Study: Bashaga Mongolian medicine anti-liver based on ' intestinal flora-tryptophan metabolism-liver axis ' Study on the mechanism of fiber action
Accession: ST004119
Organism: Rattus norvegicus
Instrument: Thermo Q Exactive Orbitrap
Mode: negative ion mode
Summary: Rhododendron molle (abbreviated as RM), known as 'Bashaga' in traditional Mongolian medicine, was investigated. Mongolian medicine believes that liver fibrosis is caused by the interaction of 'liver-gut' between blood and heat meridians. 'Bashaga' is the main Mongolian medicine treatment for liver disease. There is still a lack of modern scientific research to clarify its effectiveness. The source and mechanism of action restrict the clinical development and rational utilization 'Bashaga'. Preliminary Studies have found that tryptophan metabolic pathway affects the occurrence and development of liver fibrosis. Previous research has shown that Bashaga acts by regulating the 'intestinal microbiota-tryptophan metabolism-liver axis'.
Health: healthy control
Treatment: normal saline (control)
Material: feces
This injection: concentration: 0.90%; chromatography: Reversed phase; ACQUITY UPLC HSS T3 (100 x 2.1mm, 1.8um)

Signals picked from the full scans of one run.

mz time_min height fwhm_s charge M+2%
202.9284 11.46 7.2e4 21 - -
204.9314 11.46 6.0e4 38 - -
629.8117 11.46 5.8e4 38 - -
481.0991 11.46 5.6e4 11 - -
196.8525 11.46 3.4e4 24 - -
456.8391 11.49 1.8e5 36 - -
180.9995 11.49 5.7e4 19 - -
183.9336 11.49 4.4e4 30 - -
198.8637 11.53 2.6e5 32 - -
244.8484 11.53 8.9e4 45 - -
128.9274 11.53 5.4e4 28 - -
552.8975 11.53 5.3e4 13 - -
222.8295 11.53 5.2e4 11 - -
285.8416 11.53 2.2e4 17 - -
425.3637 11.56 4.1e5 15 1 -
235.8197 11.56 3.5e5 41 - -
371.8613 11.56 2.3e5 32 - -
218.8244 11.56 2.2e5 34 - -
202.8567 11.56 1.3e5 32 - -
481.1236 11.56 1.0e5 21 - -
326.1877 11.56 1.0e5 32 - -
397.1491 11.56 8.4e4 9 - -
566.1008 11.56 7.4e4 26 - -
173.9647 11.56 7.3e4 32 - -
220.8216 11.56 6.5e4 9 - -
270.7784 11.56 5.9e4 26 - -
144.9284 11.56 5.6e4 28 - -
163.0252 11.56 2.4e4 45 - -
257.7884 11.56 2.0e4 15 - -
232.8251 11.60 1.5e5 24 - -
479.2836 11.60 1.3e5 45 - -
237.8168 11.60 1.2e5 24 - -
332.9320 11.60 6.4e4 62 - -
711.7707 11.60 4.8e4 28 - -
493.7684 11.60 4.3e4 13 - -
286.8837 11.64 1.2e5 30 - -
115.9266 11.64 4.4e4 45 - -
231.8991 11.64 4.4e4 13 - -
238.8153 11.64 3.4e4 15 - -
497.2580 11.67 4.0e5 11 1 -
593.4784 11.67 1.4e5 13 1 -
596.9642 11.67 6.6e4 11 - -
465.3041 11.67 4.4e4 11 - -
253.7937 11.71 2.7e5 17 - -
255.7907 11.71 1.8e5 15 - -
541.8166 11.71 1.0e5 49 - -
592.4662 11.71 9.1e4 13 - -
254.7939 11.71 8.4e4 15 - -
495.3154 11.71 8.0e4 11 - -
594.9675 11.71 6.5e4 8 - -
654.4579 11.71 5.7e4 34 - -
410.1619 11.71 5.4e4 13 - -
802.5670 11.71 4.3e4 13 - -
238.8353 11.71 2.3e4 11 - -
578.7456 11.71 2.2e4 28 - -
519.2417 11.74 1.4e5 21 1 -
485.2825 11.74 1.2e5 49 - -
397.8135 11.74 8.8e4 24 - -
626.7936 11.74 8.3e4 26 - -
417.8727 11.74 6.8e4 28 - -
651.0785 11.74 6.2e4 23 - -
567.7679 11.74 5.6e4 19 - -
479.3199 11.74 4.7e4 60 - -
202.8625 11.74 4.1e4 21 - -
708.9386 11.74 2.5e4 23 - -
397.3323 11.78 1.8e5 8 - -
502.8506 11.78 9.2e4 34 - -
356.0472 11.78 8.0e4 32 - -
243.9112 11.78 7.3e4 21 - -
266.9848 11.78 5.0e4 19 - -
226.8009 11.78 2.2e4 38 - -
221.8742 11.81 1.2e5 34 - -
614.9523 11.81 9.6e4 26 - -
235.8436 11.81 7.6e4 36 - -
904.8537 11.81 6.8e4 11 - -
227.8299 11.81 4.5e4 19 - -
346.9304 11.81 2.7e4 17 - -
147.9691 11.81 2.2e4 49 - -
237.8389 11.81 1.8e4 17 - -
162.9128 11.85 4.2e5 49 1 -
159.9182 11.85 2.2e5 41 - -
423.3480 11.85 1.9e5 9 1 -
163.9110 11.85 1.3e5 36 - -
223.8720 11.85 7.8e4 28 - -
244.9033 11.85 7.8e4 58 - -
459.8575 11.85 7.4e4 17 - -
449.3637 11.85 6.4e4 9 - -
146.9601 11.85 5.7e4 49 - -
240.9019 11.85 5.2e4 17 - -
486.2859 11.85 4.3e4 36 - -
481.4260 11.85 2.5e4 21 - -
115.9327 11.85 1.7e4 19 - -
147.0125 11.85 1.6e4 21 - -
134.0347 11.85 1.6e4 15 - -
226.8298 11.89 3.3e5 64 - -
366.9399 11.89 3.2e5 17 - -
558.9244 11.89 2.2e5 19 - -
243.9121 11.89 1.2e5 28 - -
560.9207 11.89 1.1e5 8 - -
368.9368 11.89 1.0e5 15 - -
615.2449 11.89 8.6e4 8 - -
587.8276 11.89 8.3e4 17 - -
200.9539 11.89 6.8e4 19 - -
441.9338 11.89 6.5e4 38 - -
134.8882 11.89 5.6e4 23 - -
611.8884 11.89 2.9e4 28 - -
159.0302 11.89 2.5e4 19 - -
209.0661 11.89 2.4e4 25 - -
571.4367 11.89 2.2e4 19 - -
737.7230 11.89 2.1e4 30 - -
655.4611 11.89 2.0e4 19 - -
251.0003 11.89 1.6e4 17 - -
245.9028 11.92 2.7e5 60 - -
197.9056 11.92 2.1e5 60 - -
525.3256 11.92 1.9e5 13 1 -
137.0094 11.92 1.6e5 53 - -
250.8916 11.92 1.2e5 19 - -
198.9037 11.92 7.9e4 60 - -
161.8836 11.92 6.1e4 13 - -
176.8425 11.92 5.6e4 11 - -
509.2940 11.92 5.4e4 23 - -
163.9073 11.92 5.1e4 8 - -
652.7462 11.92 3.3e4 32 - -
232.8807 11.92 1.9e4 24 - -
842.7586 11.92 1.8e4 28 - -
244.8965 11.95 3.5e5 58 - -
247.8988 11.95 1.8e5 54 - -
146.9208 11.95 1.7e5 8 - -
186.9050 11.95 1.5e5 47 - -
159.8858 11.95 1.1e5 17 - -
146.9589 11.95 7.8e4 62 - -
180.8413 11.95 7.2e4 32 - -
188.9032 11.95 6.9e4 36 - -
356.9565 11.95 6.5e4 36 - -
211.8821 11.95 5.2e4 23 - -
279.0095 11.95 5.1e4 6 - -
363.9873 11.95 4.9e4 19 - -
535.8577 11.95 4.9e4 36 - -
224.8032 11.95 4.5e4 26 - -
705.8126 11.95 2.7e4 32 - -
610.3022 11.95 2.2e4 11 - -
223.7976 11.95 2.1e4 19 - -
341.2695 11.99 2.1e5 15 - -
566.2771 11.99 7.6e4 17 - -
268.7791 11.99 6.4e4 28 - -
526.9116 11.99 5.8e4 30 - -
225.7954 11.99 4.0e4 13 - -
243.7962 11.99 2.8e4 19 - -
573.8581 12.03 6.5e4 54 - -
362.7145 12.03 6.4e4 36 - -
574.4544 12.03 2.9e4 34 - -
353.2003 12.06 1.7e5 13 - -
505.2630 12.06 8.5e4 9 - -
511.2735 12.06 8.4e4 11 - -
171.0192 12.06 1.3e4 15 - -
517.2263 12.10 1.3e5 11 - -
382.9433 12.10 4.5e4 22 - -
136.0140 12.10 3.6e4 38 - -
109.9326 12.10 1.7e4 26 - -
603.4640 12.10 1.5e4 15 - -
106.0397 12.13 3.1e5 9 - -
439.3217 12.13 7.3e4 13 - -
145.0508 12.13 5.4e4 15 - -
493.2995 12.13 5.1e4 17 - -
133.9984 12.13 3.9e4 19 - -
157.0509 12.13 3.9e4 13 - -
266.0432 12.13 3.8e4 15 - -
101.9795 12.13 1.9e4 19 - -
142.0400 12.13 1.8e4 26 - -
436.9396 12.13 1.7e4 15 - -
696.8664 12.13 1.2e4 15 - -
131.0351 12.17 1.1e5 11 - -
130.0399 12.17 4.3e4 9 - -
243.9950 12.17 3.7e4 13 - -
190.9374 12.17 3.6e4 24 - -
191.1070 12.17 3.3e4 26 - -
124.9538 12.17 3.3e4 13 - -
658.8355 12.17 3.3e4 26 - -
318.9254 12.17 1.9e4 34 - -
730.8137 12.20 2.7e4 11 - -
544.8352 12.20 2.6e4 17 - -
258.9431 12.20 2.6e4 28 - -
390.9040 12.24 8.8e4 34 - -
527.3044 12.24 4.6e4 17 - -
179.0353 12.24 2.9e4 21 - -
167.0354 12.24 2.7e4 24 - -
145.0145 12.24 2.6e4 34 - -
147.0189 12.24 2.5e4 15 - -
743.8132 12.24 2.4e4 41 - -
142.9228 12.28 1.5e5 17 - -
365.9026 12.28 1.2e5 73 - -
605.4785 12.28 6.7e4 30 - -
450.8804 12.28 6.0e4 68 - -
243.7989 12.28 2.4e4 34 - -
741.8088 12.31 4.3e5 64 - -
826.7863 12.31 3.8e5 54 - -
126.9039 12.31 3.5e5 81 - -
220.9481 12.31 2.5e5 49 - -
169.0146 12.31 2.4e5 41 - -
106.0034 12.31 2.3e5 45 - -
911.7642 12.31 2.1e5 43 - -
196.0258 12.31 1.5e5 43 - -
140.0243 12.31 9.5e4 28 - -
144.0192 12.31 9.4e4 30 - -
511.3100 12.31 9.1e4 11 - -
184.9140 12.31 8.8e4 15 - -
360.7146 12.31 7.3e4 39 - -
645.8359 12.31 7.3e4 28 - -
118.0034 12.31 7.2e4 32 - -
552.8982 12.31 7.1e4 26 - -
620.8347 12.31 6.0e4 51 - -
894.7735 12.31 5.9e4 11 - -
236.9790 12.31 5.6e4 15 - -
171.0303 12.31 5.5e4 30 - -
109.9983 12.31 5.2e4 17 - -
143.9210 12.31 5.1e4 15 - -
243.8825 12.31 5.0e4 41 - -
158.0350 12.31 4.9e4 9 - -
244.0013 12.31 4.8e4 34 - -
123.9009 12.31 4.3e4 19 - -
207.9141 12.31 4.3e4 15 - -
402.8954 12.31 2.2e4 39 - -
172.0143 12.31 2.1e4 26 - -
507.3146 12.31 1.8e4 19 - -
115.0025 12.31 1.7e4 17 - -
245.0218 12.31 1.6e4 19 - -
246.8953 12.35 2.9e5 56 - -
226.9089 12.35 2.0e5 15 - -
182.9186 12.35 1.9e5 11 - -
218.9056 12.35 1.5e5 43 - -
326.8345 12.35 1.4e5 28 - -
235.8436 12.35 1.3e5 28 - -
243.9121 12.35 1.1e5 17 - -
506.2041 12.35 1.1e5 15 - -
241.8987 12.35 1.1e5 9 - -
116.0241 12.35 1.0e5 58 - -
203.0205 12.35 1.0e5 39 - -
199.9011 12.35 9.4e4 58 - -
139.9282 12.35 8.8e4 19 - -
475.8816 12.35 8.8e4 32 - -
107.9549 12.35 8.6e4 34 - -
228.9042 12.35 8.2e4 13 - -
195.9054 12.35 7.5e4 13 - -
996.7404 12.35 6.9e4 41 - -
356.0471 12.35 6.3e4 19 - -
328.8301 12.35 6.0e4 13 - -
194.0103 12.35 6.0e4 15 - -
107.0237 12.35 5.8e4 22 - -
223.8722 12.35 5.5e4 9 - -
117.0192 12.35 5.4e4 21 - -
305.9262 12.35 5.1e4 19 - -
161.8837 12.35 4.8e4 9 - -
264.9446 12.35 4.7e4 19 - -
815.7902 12.35 2.3e4 13 - -
165.9156 12.35 2.3e4 13 - -
230.8809 12.35 2.2e4 30 - -
129.0545 12.35 1.6e4 24 - -
121.0031 12.38 7.9e4 41 - -
488.8805 12.38 7.9e4 21 - -
560.8589 12.38 7.6e4 28 - -
146.0349 12.38 7.2e4 17 - -
591.1816 12.38 6.5e4 9 - -
114.0084 12.38 3.7e4 26 - -
148.0142 12.38 2.9e4 39 - -
192.0308 12.38 2.1e4 13 - -
383.8038 12.38 1.8e4 13 - -
148.9982 12.38 1.5e4 11 - -
150.9968 12.42 3.7e5 37 1 -
554.8634 12.42 1.3e5 94 - -
132.0191 12.42 1.2e5 32 - -
121.9984 12.42 1.2e5 51 - -
187.0254 12.42 1.0e5 37 - -
199.0254 12.42 9.0e4 22 - -
397.2268 12.42 7.5e4 11 - -
519.2420 12.42 7.3e4 19 - -
150.9905 12.42 7.0e4 37 - -
109.0030 12.42 6.6e4 17 - -
593.4789 12.42 5.5e4 28 - -
164.0091 12.42 5.3e4 19 - -
175.0253 12.42 4.8e4 47 - -
343.9209 12.42 4.6e4 30 - -
622.8509 12.42 4.3e4 13 - -
211.0256 12.42 3.9e4 19 - -
281.9917 12.42 2.4e4 34 - -
513.8755 12.42 2.0e4 43 - -
147.0126 12.42 1.9e4 30 - -
176.0456 12.42 1.9e4 19 - -
138.9695 12.42 1.5e4 17 - -
383.1897 12.46 3.8e5 11 - -
141.0196 12.46 1.3e5 49 - -
724.8178 12.46 6.4e4 45 - -
487.8751 12.46 3.2e4 19 - -
574.4557 12.46 2.0e4 17 - -
249.9195 12.49 2.1e5 30 - -
578.9731 12.49 1.9e5 6 - -
580.9702 12.49 1.7e5 6 - -
180.9886 12.49 6.9e4 11 - -
134.8882 12.49 4.9e4 15 - -
378.1566 12.49 4.8e4 11 - -
162.0129 12.49 2.6e4 24 - -
165.9341 12.53 4.2e5 39 - -
115.9151 12.53 1.6e5 32 - -
197.0098 12.53 6.8e4 30 - -
115.8854 12.53 6.5e4 6 - -
145.9177 12.53 6.1e4 15 - -
163.9168 12.53 5.9e4 11 - -
467.4105 12.53 5.5e4 13 - -
582.9463 12.53 5.0e4 11 - -
180.8896 12.53 4.3e4 11 - -
351.9624 12.53 4.1e4 17 - -
680.9443 12.53 4.1e4 15 - -
404.9250 12.53 1.9e4 39 - -
409.2048 12.56 1.4e5 6 - -
166.9343 12.56 7.6e4 11 - -
138.8890 12.56 7.2e4 24 - -
161.9391 12.56 7.0e4 28 - -
303.8837 12.56 6.4e4 36 - -
535.8581 12.56 5.8e4 15 - -
698.9095 12.56 5.3e4 21 - -
155.0353 12.56 4.0e4 39 - -
654.7887 12.60 2.6e5 32 - -
824.7438 12.60 1.2e5 30 - -
177.9077 12.60 8.0e4 24 - -
672.8050 12.60 5.9e4 13 - -
233.9475 12.60 5.0e4 11 - -
118.8984 12.60 4.3e4 13 - -
757.7824 12.60 4.2e4 39 - -
115.9264 12.60 3.6e4 11 - -
402.8956 12.60 2.4e4 15 - -
115.9153 12.63 1.5e5 21 - -
739.7662 12.63 1.4e5 36 - -
115.8864 12.63 7.9e4 21 - -
403.9030 12.63 5.6e4 28 - -
570.8113 12.63 5.3e4 21 - -
441.2527 12.63 4.0e4 11 - -
200.9540 12.67 4.5e4 19 - -
149.9905 12.67 3.1e4 15 - -
658.8345 12.67 2.2e4 9 - -
226.9942 12.67 2.1e4 34 - -
189.9343 12.71 5.2e4 15 - -
655.7883 12.71 4.9e4 15 - -
511.2731 12.74 8.2e4 15 - -
909.7207 12.74 7.5e4 11 - -
215.8456 12.74 6.0e4 9 - -
994.6967 12.74 5.3e4 19 - -
740.7667 12.74 4.1e4 11 - -
569.8112 12.78 3.4e5 39 - -
237.8168 12.78 1.2e5 28 - -
482.8394 12.78 3.8e4 21 - -
201.8856 12.78 2.0e4 9 - -
235.8197 12.81 3.4e5 28 - -
146.9207 12.81 2.8e5 26 - -
253.7937 12.81 2.3e5 15 - -
737.7233 12.81 8.9e4 26 - -
183.9159 12.81 5.8e4 9 - -
241.8488 12.81 4.8e4 13 - -
255.7907 12.85 1.2e5 11 - -
